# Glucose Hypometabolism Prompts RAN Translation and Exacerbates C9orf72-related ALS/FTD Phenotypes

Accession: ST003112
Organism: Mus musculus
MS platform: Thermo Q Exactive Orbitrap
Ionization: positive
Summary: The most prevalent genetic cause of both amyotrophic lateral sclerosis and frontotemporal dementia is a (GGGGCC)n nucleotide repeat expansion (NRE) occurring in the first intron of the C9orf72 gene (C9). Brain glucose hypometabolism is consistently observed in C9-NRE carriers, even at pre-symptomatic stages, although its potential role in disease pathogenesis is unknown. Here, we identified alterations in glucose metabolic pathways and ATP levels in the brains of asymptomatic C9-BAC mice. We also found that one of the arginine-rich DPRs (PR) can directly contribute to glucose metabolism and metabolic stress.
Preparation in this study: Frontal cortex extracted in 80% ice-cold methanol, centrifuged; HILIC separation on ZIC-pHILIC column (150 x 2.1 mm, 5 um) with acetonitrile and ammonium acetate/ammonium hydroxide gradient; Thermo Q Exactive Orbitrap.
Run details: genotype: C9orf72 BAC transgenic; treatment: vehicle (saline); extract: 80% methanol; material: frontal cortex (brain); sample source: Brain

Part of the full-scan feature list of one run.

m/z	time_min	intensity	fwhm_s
83.058	0.67	2.4e4	15
170.128	1.12	4.3e4	37
265.176	1.47	3.9e4	40
100.112	1.63	2.2e5	25
206.077	1.67	3.2e4	60
144.927	1.72	4.3e4	85
104.107	1.77	1.9e5	18
399.249	1.85	1.9e5	12
518.833	1.85	9.2e4	15
685.766	1.85	9.1e4	11
529.588	1.87	2.5e5	9
518.582	1.87	2.4e5	6
434.311	1.87	1.9e5	23
561.683	1.87	1.6e5	14
539.327	1.87	9.9e4	14
495.300	1.87	8.6e4	10
71.228	1.87	3.9e4	6
550.848	1.90	3.4e5	13
995.611	1.90	2.6e5	14
496.568	1.90	2.6e5	9
507.575	1.90	2.4e5	13
572.861	1.90	1.9e5	8
93.501	1.90	1.6e5	14
503.313	1.90	1.5e5	10
573.113	1.90	1.5e5	5
568.677	1.90	1.1e5	11
95.947	1.90	1.1e5	9
72.822	1.90	9.4e4	9
551.601	1.90	9.3e4	13
98.392	1.90	8.1e4	5
591.366	1.90	7.5e4	15
74.045	1.90	6.6e4	17
93.499	1.90	6.3e4	11
91.166	1.90	6.0e4	5
71.154	1.90	5.0e4	9
72.859	1.90	4.7e4	8
74.453	1.90	4.3e4	8
71.191	1.90	4.1e4	13
81.271	1.92	4.2e5	14
699.103	1.92	3.7e5	17
83.717	1.92	3.6e5	15
713.778	1.92	3.6e5	9
484.810	1.92	3.4e5	10
76.435	1.92	3.0e5	15
86.163	1.92	2.7e5	14
487.971	1.92	2.4e5	11
88.609	1.92	2.4e5	14
86.219	1.92	2.3e5	13
91.055	1.92	2.1e5	10
532.000	1.92	1.7e5	6
443.947	1.92	1.7e5	6
700.441	1.92	1.7e5	9
71.154	1.92	1.6e5	9
91.111	1.92	1.6e5	13
71.192	1.92	1.6e5	10
83.716	1.92	1.4e5	14
76.491	1.92	1.3e5	9
743.128	1.92	1.2e5	9
83.829	1.92	1.2e5	14
76.434	1.92	1.2e5	15
554.001	1.92	1.1e5	11
86.162	1.92	1.1e5	15
88.608	1.92	1.0e5	11
88.720	1.92	9.6e4	8
72.785	1.92	9.5e4	9
86.218	1.92	9.0e4	14
88.663	1.92	8.8e4	11
91.053	1.92	8.5e4	13
91.109	1.92	7.0e4	9
86.274	1.92	5.1e4	9
72.784	1.92	4.7e4	9
93.612	1.92	4.5e4	6
496.974	1.92	3.6e4	10
78.826	1.94	4.0e5	14
517.323	1.94	3.2e5	6
81.327	1.94	3.0e5	14
78.881	1.94	2.8e5	15
83.773	1.94	2.7e5	14
485.060	1.94	2.3e5	11
562.106	1.94	2.3e5	14
546.675	1.94	2.2e5	9
502.647	1.94	2.1e5	9
473.298	1.94	2.1e5	14
728.454	1.94	2.1e5	9
76.378	1.94	1.8e5	14
88.665	1.94	1.8e5	13
458.956	1.94	1.7e5	14
81.270	1.94	1.7e5	13
71.487	1.94	1.6e5	14
78.824	1.94	1.6e5	15
81.383	1.94	1.2e5	13
78.937	1.94	1.2e5	14
569.031	1.94	1.1e5	6
83.772	1.94	1.1e5	14
86.275	1.94	1.1e5	10
81.326	1.94	1.0e5	13
98.393	1.94	1.0e5	4
71.599	1.94	1.0e5	13
78.880	1.94	9.8e4	15
590.293	1.94	9.6e4	8
689.907	1.94	9.5e4	15
96.002	1.94	9.3e4	13
605.711	1.94	7.3e4	6
98.448	1.94	6.6e4	8
502.565	1.94	5.7e4	8
83.827	1.94	5.5e4	9
78.936	1.94	5.2e4	14
96.001	1.94	4.8e4	9
542.351	1.94	4.5e4	10
435.314	1.94	4.5e4	13
73.934	1.96	4.4e5	15
71.488	1.96	4.2e5	14
73.990	1.96	3.1e5	13
71.544	1.96	2.7e5	15
561.855	1.96	2.1e5	9
487.973	1.96	1.7e5	22
73.933	1.96	1.7e5	14
366.283	1.96	1.7e5	18
534.843	1.96	1.5e5	15
73.988	1.96	1.1e5	10
561.350	1.96	1.1e5	10
93.557	1.96	1.0e5	14
733.932	1.96	1.0e5	23
508.284	1.96	1.0e5	10
81.382	1.96	4.5e4	11
733.461	1.98	3.7e5	14
755.474	1.98	3.1e5	13
512.328	1.98	2.9e5	10
700.106	1.98	1.6e5	11
71.543	1.98	9.3e4	15
755.975	1.98	9.2e4	15
88.720	1.98	6.4e4	6
291.215	2.00	4.5e5	14
222.169	2.00	3.3e5	11
195.137	2.00	2.6e5	14
645.409	2.00	2.5e5	13
442.336	2.00	2.1e5	13
289.236	2.00	2.0e5	14
367.268	2.00	2.0e5	10
387.191	2.00	1.5e5	14
502.983	2.00	1.5e5	13
728.787	2.00	1.5e5	13
601.383	2.00	1.5e5	14
480.645	2.00	1.2e5	10
509.976	2.00	1.1e5	15
181.121	2.00	7.9e4	8
445.286	2.02	3.5e5	14
532.667	2.02	2.7e5	8
250.200	2.02	2.3e5	11
458.622	2.02	1.5e5	17
304.174	2.02	1.2e5	23
623.868	2.02	9.5e4	6
554.336	2.02	8.5e4	14
310.221	2.02	8.1e4	11
524.985	2.02	7.3e4	11
389.249	2.02	7.3e4	14
645.881	2.02	7.3e4	20
169.079	2.02	7.3e4	200
253.178	2.02	3.9e4	5
556.855	2.04	1.9e5	18
960.590	2.04	1.4e5	13
512.830	2.04	1.0e5	9
265.200	2.04	9.5e4	13
916.563	2.04	8.6e4	20
222.184	2.04	7.4e4	11
163.111	2.04	7.2e4	9
828.512	2.04	7.2e4	15
230.174	2.07	9.4e4	8
324.237	2.07	9.0e4	9
784.486	2.07	6.6e4	13
141.065	2.07	6.5e4	188
252.180	2.07	3.5e4	9
228.195	2.09	2.7e5	22
423.273	2.09	2.5e5	17
400.289	2.09	1.3e5	12
331.299	2.09	1.2e5	21
740.460	2.09	8.1e4	12
214.179	2.09	7.5e4	25
115.086	2.09	6.3e4	184
712.422	2.09	5.6e4	8
331.208	2.11	3.5e5	12
207.158	2.11	2.3e5	9
249.169	2.11	1.2e5	13
113.059	2.11	1.2e5	12
266.195	2.11	1.1e5	10
316.211	2.11	1.1e5	15
278.159	2.11	9.9e4	10
271.114	2.11	9.6e4	9
286.273	2.11	9.2e4	29
72.071	2.11	8.4e4	18
404.218	2.11	8.1e4	15
145.122	2.11	6.9e4	14
96.063	2.11	5.5e4	184
236.148	2.13	2.6e5	8
401.260	2.13	2.3e5	15
288.305	2.13	1.9e5	14
219.122	2.13	1.8e5	6
652.409	2.13	1.8e5	13
224.185	2.13	1.7e5	8
379.247	2.13	1.3e5	15
696.435	2.13	1.3e5	13
280.115	2.13	1.2e5	8
288.267	2.13	1.1e5	14
609.386	2.13	6.6e4	10
240.231	2.13	4.9e4	55
173.080	2.15	1.4e5	12
383.262	2.15	6.7e4	8
123.080	2.15	4.1e4	14
208.169	2.17	1.0e5	17
175.132	2.17	1.0e5	15
284.169	2.17	8.1e4	6
648.378	2.17	7.2e4	8
179.063	2.17	6.3e4	180
206.153	2.17	6.3e4	12
290.159	2.17	5.5e4	10
328.195	2.17	4.6e4	6
608.383	2.19	2.1e5	12
299.161	2.19	1.3e5	9
296.169	2.19	1.2e5	9
261.132	2.19	1.0e5	9
208.154	2.19	9.5e4	8
560.325	2.19	7.9e4	10
240.180	2.19	7.1e4	15
604.351	2.19	6.8e4	10
240.195	2.19	6.2e4	18
279.143	2.19	5.8e4	5
212.200	2.19	5.4e4	21
628.333	2.19	5.4e4	13
232.145	2.19	4.5e4	12
214.144	2.19	3.9e4	47
520.331	2.21	3.6e5	12
347.203	2.21	2.7e5	10
564.357	2.21	2.4e5	12
191.127	2.21	1.2e5	10
240.143	2.21	9.2e4	6
243.206	2.21	7.4e4	15
181.169	2.24	4.0e5	14
302.268	2.24	1.1e5	23
258.278	2.24	7.8e4	33
102.066	2.24	5.5e4	187
210.148	2.24	5.3e4	18
173.164	2.24	3.8e4	8
146.117	2.26	2.8e5	9
180.101	2.26	1.6e5	10
216.195	2.26	1.0e5	12
194.153	2.26	9.5e4	15
191.142	2.26	8.2e4	17
270.190	2.26	7.6e4	9
168.138	2.26	6.6e4	34
516.300	2.26	6.1e4	8
672.359	2.26	4.9e4	10
472.274	2.26	4.6e4	12
610.182	2.26	4.2e4	41
238.179	2.26	4.1e4	13
226.164	2.28	1.4e5	8
209.138	2.28	1.4e5	9
180.138	2.28	1.2e5	18
246.152	2.28	1.1e5	8
172.133	2.28	8.7e4	47
268.174	2.28	8.2e4	9
352.247	2.28	7.2e4	17
196.133	2.28	5.7e4	22
117.102	2.28	5.3e4	167
254.159	2.28	4.8e4	5
584.308	2.28	4.6e4	5
195.185	2.30	1.9e5	18
167.154	2.30	1.4e5	16
117.091	2.30	1.1e5	19
226.179	2.30	7.3e4	16
188.106	2.30	4.9e4	26
196.117	2.30	4.8e4	6
170.153	2.30	4.5e4	22
496.338	2.30	4.2e4	17
286.237	2.30	3.2e4	39
136.021	2.30	3.1e4	170
122.096	2.32	4.0e5	16
215.125	2.32	3.9e5	10
164.073	2.32	1.5e5	9
223.153	2.32	6.1e4	12
550.341	2.32	4.7e4	12
178.122	2.32	4.6e4	21
540.282	2.32	3.3e4	10
182.153	2.34	2.8e5	16
298.215	2.34	2.0e5	29
166.122	2.34	1.2e5	23
194.084	2.34	5.3e4	7
208.132	2.34	5.1e4	25
203.138	2.34	5.0e4	13
198.127	2.34	4.8e4	20
308.221	2.34	4.3e4	12
327.200	2.37	1.3e5	10
165.113	2.37	9.5e4	183
225.195	2.37	8.0e4	31
274.273	2.37	5.9e4	21
400.243	2.37	4.1e4	176
602.373	2.37	3.9e4	10
371.226	2.37	3.9e4	8
176.106	2.37	3.7e4	12
267.179	2.39	2.8e5	10
284.206	2.39	2.7e5	10
289.161	2.39	1.3e5	10
153.138	2.39	8.9e4	24
187.122	2.39	8.0e4	17
506.315	2.39	6.9e4	13
84.081	2.39	5.1e4	174
349.182	2.39	4.3e4	8
135.101	2.39	4.1e4	11
153.102	2.41	4.4e4	34
173.107	2.41	3.4e4	11
200.127	2.41	2.8e4	37
156.138	2.43	1.7e5	20
462.289	2.43	9.3e4	13
514.321	2.43	6.0e4	11
219.112	2.43	5.1e4	12
283.174	2.45	3.1e5	11
335.220	2.45	7.5e4	13
246.242	2.45	7.4e4	20
305.156	2.45	7.2e4	9
321.147	2.45	5.1e4	7
317.210	2.45	4.7e4	18
202.216	2.45	3.0e4	9
139.123	2.48	1.3e5	22
343.294	2.48	1.1e5	17
211.180	2.48	6.9e4	24
209.201	2.48	6.7e4	24
470.295	2.48	5.7e4	13
326.197	2.48	2.7e4	7
344.278	2.50	1.4e5	17
418.263	2.50	1.1e5	12
162.091	2.50	4.3e4	18
182.117	2.50	4.3e4	34
179.127	2.50	3.3e4	7
348.325	2.50	3.1e4	20
152.106	2.52	1.6e5	24
196.096	2.52	7.1e4	13
200.237	2.52	7.0e4	20
261.130	2.54	1.8e5	11
186.112	2.54	1.1e5	13
426.268	2.54	5.4e4	11
300.182	2.54	3.8e4	8
320.294	2.56	1.2e5	34
198.148	2.56	7.9e4	28
164.107	2.56	6.4e4	19
272.131	2.56	3.9e4	15
260.185	2.56	3.2e4	7
184.169	2.59	1.0e5	33
154.122	2.59	9.9e4	24
374.237	2.59	9.8e4	13
248.236	2.59	4.2e4	30
234.206	2.59	3.4e4	8
238.164	2.59	3.4e4	12
210.185	2.59	3.1e4	32
243.158	2.59	3.0e4	7
254.222	2.59	2.6e4	9
151.122	2.59	2.5e4	7
331.204	2.61	1.5e5	13
306.278	2.63	2.4e5	29
100.075	2.63	1.8e5	36
219.083	2.63	8.7e4	8
184.133	2.63	5.6e4	37
272.185	2.63	3.9e4	30
88.112	2.63	2.6e4	21
115.123	2.63	2.6e4	20
280.190	2.63	2.4e4	12
156.101	2.65	7.2e4	32
83.062	2.65	4.0e4	15
382.242	2.65	3.7e4	8
228.231	2.67	1.3e5	31
137.107	2.67	7.7e4	24
106.065	2.67	6.3e4	11
330.211	2.67	5.6e4	11
272.221	2.67	4.8e4	33
272.294	2.67	4.7e4	42
313.184	2.67	3.8e4	8
362.304	2.67	3.8e4	26
218.211	2.70	1.5e5	16
133.085	2.70	7.4e4	13
177.112	2.70	5.6e4	8
233.078	2.70	5.1e4	7
253.174	2.70	5.0e4	8
256.155	2.70	4.9e4	8
134.071	2.70	4.1e4	35
316.247	2.70	2.8e4	16
160.133	2.70	2.8e4	5
243.242	2.70	2.8e4	9
322.184	2.70	2.4e4	7
204.105	2.72	6.2e4	8
145.076	2.72	3.0e4	7
160.096	2.72	2.7e4	92
161.070	2.72	2.5e4	52
226.164	2.72	2.5e4	9
178.089	2.74	1.5e5	8
183.112	2.74	1.1e5	12
234.221	2.74	9.1e4	25
126.091	2.74	6.4e4	58
123.091	2.74	6.4e4	35
248.221	2.74	5.0e4	13
185.128	2.74	3.3e4	19
125.107	2.76	3.4e5	16
170.117	2.76	7.0e4	40
